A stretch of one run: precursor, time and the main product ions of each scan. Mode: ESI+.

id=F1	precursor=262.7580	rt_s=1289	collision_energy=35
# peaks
[51.902, 4]
[52.062, 4]
[59.049, 10]
[64.051, 5]
[68.990, 4]
[73.008, 5]
[73.968, 5]
[112.896, 100]
[114.893, 66]
[161.880, 6]
[210.011, 5]

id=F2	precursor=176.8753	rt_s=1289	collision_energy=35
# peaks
[70.975, 28]
[71.040, 31]
[73.900, 27]
[176.876, 100]

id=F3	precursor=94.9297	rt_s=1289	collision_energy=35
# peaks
[50.958, 21]
[53.998, 100]
[54.034, 51]
[64.078, 20]
[94.930, 31]

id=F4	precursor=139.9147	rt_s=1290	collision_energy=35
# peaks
[52.564, 34]
[56.856, 33]
[59.822, 33]
[69.034, 100]
[134.121, 37]

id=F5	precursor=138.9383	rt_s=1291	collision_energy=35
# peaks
[63.018, 23]
[69.034, 100]
[94.930, 31]
[99.103, 30]

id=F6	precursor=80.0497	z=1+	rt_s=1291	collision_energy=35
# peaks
[53.039, 2]
[80.050, 100]

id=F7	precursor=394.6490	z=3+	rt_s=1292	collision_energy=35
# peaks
[62.045, 5]
[65.555, 5]
[66.485, 5]
[74.338, 7]
[93.894, 6]
[104.358, 5]
[112.896, 100]
[114.893, 30]
[136.571, 5]
[142.158, 5]
[165.666, 5]
[169.754, 5]
[173.535, 24]
[177.709, 6]
[179.909, 6]
[377.264, 25]
[582.689, 6]
[720.963, 6]
[830.984, 7]
[971.991, 7]

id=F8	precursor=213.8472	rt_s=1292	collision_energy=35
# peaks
[50.287, 9]
[52.450, 11]
[52.520, 9]
[53.467, 11]
[60.527, 11]
[87.526, 8]
[107.468, 9]
[107.691, 8]
[112.896, 100]
[157.051, 11]
[173.535, 32]
[177.978, 10]
[183.691, 10]

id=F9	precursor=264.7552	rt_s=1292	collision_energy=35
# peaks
[64.945, 9]
[110.110, 10]
[112.896, 72]
[114.893, 100]
[116.892, 15]
[149.977, 13]
[149.985, 14]
[149.994, 17]
[150.002, 11]
[162.160, 10]
[222.154, 12]

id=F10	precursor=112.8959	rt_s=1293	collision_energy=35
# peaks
[75.568, 13]
[77.627, 14]
[86.834, 14]
[92.791, 13]
[93.824, 12]
[94.728, 12]
[109.020, 12]
[112.896, 100]

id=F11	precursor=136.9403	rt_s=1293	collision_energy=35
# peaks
[50.454, 59]
[52.890, 59]
[72.111, 60]
[74.403, 65]
[76.143, 53]
[81.070, 100]
[113.547, 55]

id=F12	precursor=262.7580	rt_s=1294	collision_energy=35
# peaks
[59.049, 11]
[88.881, 4]
[112.896, 100]
[114.893, 54]
[157.986, 4]
[202.238, 4]

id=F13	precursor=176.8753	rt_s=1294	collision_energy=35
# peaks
[52.053, 41]
[149.966, 49]
[149.975, 47]
[149.991, 58]
[149.999, 47]
[150.007, 41]
[150.024, 48]
[176.876, 100]

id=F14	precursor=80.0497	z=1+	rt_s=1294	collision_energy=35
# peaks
[53.039, 2]
[80.050, 100]

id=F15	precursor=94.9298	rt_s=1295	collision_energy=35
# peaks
[53.998, 100]
[54.034, 28]
[80.930, 21]
[86.969, 18]
[94.930, 42]

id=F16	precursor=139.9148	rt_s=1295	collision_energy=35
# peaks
[52.409, 41]
[66.319, 42]
[69.034, 100]
[79.157, 40]
[83.239, 46]
[87.814, 43]

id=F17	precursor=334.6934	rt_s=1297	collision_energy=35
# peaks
[112.896, 100]
[117.039, 4]
[122.057, 4]
[176.876, 5]
[260.763, 5]
[289.985, 4]
[326.986, 5]

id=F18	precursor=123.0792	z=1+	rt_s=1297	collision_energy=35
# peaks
[52.031, 26]
[69.018, 26]
[80.050, 69]
[82.053, 100]
[118.941, 26]
[120.097, 26]

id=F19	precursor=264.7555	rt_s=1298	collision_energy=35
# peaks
[52.489, 10]
[60.627, 8]
[66.252, 9]
[73.200, 9]
[108.312, 8]
[109.389, 10]
[112.896, 72]
[114.893, 100]
[124.613, 10]
[140.604, 9]
[166.174, 9]
[181.636, 8]
[196.449, 9]

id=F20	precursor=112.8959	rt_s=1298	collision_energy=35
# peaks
[56.936, 10]
[88.006, 11]
[92.090, 12]
[94.064, 10]
[100.054, 11]
[112.896, 100]

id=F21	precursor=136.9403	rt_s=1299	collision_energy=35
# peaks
[81.070, 100]
[100.112, 37]
[111.074, 37]
[120.966, 40]
[123.136, 41]
[134.903, 37]

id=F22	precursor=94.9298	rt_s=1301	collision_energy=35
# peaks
[53.998, 100]
[54.034, 27]
[57.989, 19]
[94.930, 49]

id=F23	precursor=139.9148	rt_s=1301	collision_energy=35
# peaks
[69.034, 100]
[100.968, 72]
[107.074, 87]

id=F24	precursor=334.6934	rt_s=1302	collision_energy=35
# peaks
[52.072, 3]
[52.379, 4]
[92.672, 4]
[96.280, 3]
[112.896, 100]
[135.750, 3]
[157.580, 4]
[180.343, 3]
[224.458, 4]
[260.760, 4]

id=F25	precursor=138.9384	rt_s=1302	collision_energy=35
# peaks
[56.013, 24]
[69.034, 100]
[98.983, 17]

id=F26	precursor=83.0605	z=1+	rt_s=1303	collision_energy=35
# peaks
[56.065, 30]
[61.224, 27]
[83.061, 100]

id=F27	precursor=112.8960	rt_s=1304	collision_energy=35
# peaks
[56.935, 13]
[60.168, 13]
[90.226, 15]
[112.896, 100]

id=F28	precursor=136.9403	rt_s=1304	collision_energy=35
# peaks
[81.070, 100]

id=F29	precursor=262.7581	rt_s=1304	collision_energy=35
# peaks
[51.242, 4]
[56.698, 4]
[58.764, 4]
[59.049, 10]
[60.741, 4]
[62.133, 4]
[80.316, 5]
[112.896, 100]
[114.893, 60]
[121.771, 5]
[138.278, 4]
[144.391, 4]
[173.535, 17]

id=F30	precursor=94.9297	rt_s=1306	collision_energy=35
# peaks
[53.998, 100]
[54.034, 20]
[86.987, 22]

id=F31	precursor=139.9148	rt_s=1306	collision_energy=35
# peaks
[64.936, 45]
[69.034, 100]
[71.017, 61]
[95.882, 49]

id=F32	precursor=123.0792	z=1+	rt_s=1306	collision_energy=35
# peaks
[52.033, 36]
[52.901, 34]
[80.050, 100]
[82.053, 69]
[95.108, 43]

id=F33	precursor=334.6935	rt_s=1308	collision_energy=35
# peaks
[57.882, 4]
[64.375, 4]
[64.764, 5]
[67.736, 4]
[76.385, 4]
[101.356, 4]
[109.302, 4]
[112.896, 100]
[148.125, 4]
[173.547, 9]
[176.876, 5]

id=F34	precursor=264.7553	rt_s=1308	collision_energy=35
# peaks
[52.223, 9]
[90.834, 9]
[102.561, 9]
[112.896, 74]
[113.503, 10]
[114.894, 100]
[120.751, 10]
[172.728, 11]
[187.585, 10]
[216.651, 9]

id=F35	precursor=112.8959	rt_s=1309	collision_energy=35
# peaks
[52.036, 10]
[52.071, 10]
[58.991, 12]
[59.895, 9]
[73.960, 11]
[88.958, 12]
[112.896, 100]

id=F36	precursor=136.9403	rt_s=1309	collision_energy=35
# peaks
[72.031, 44]
[81.070, 100]
[83.932, 42]

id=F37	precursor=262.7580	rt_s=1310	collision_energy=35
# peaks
[59.049, 16]
[71.086, 5]
[102.934, 4]
[112.896, 100]
[114.894, 54]
[141.064, 4]
[188.781, 4]

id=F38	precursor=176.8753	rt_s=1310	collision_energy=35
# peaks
[53.964, 28]
[83.024, 26]
[113.907, 28]
[114.079, 32]
[124.996, 34]
[173.986, 33]
[176.875, 100]

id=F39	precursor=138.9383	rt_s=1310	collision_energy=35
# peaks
[56.013, 27]
[69.034, 100]
[85.966, 23]

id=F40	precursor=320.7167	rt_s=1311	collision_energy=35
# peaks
[51.922, 5]
[94.930, 9]
[101.050, 6]
[112.896, 100]
[114.893, 38]
[118.070, 8]

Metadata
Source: Vibrio cholerae
MS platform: Thermo Fusion Orbitrap
Genotype: wild type
Method: hilic pos
Strain: N16961 background
Material: bacterial cells
This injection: sample source: Bacterial origin
Data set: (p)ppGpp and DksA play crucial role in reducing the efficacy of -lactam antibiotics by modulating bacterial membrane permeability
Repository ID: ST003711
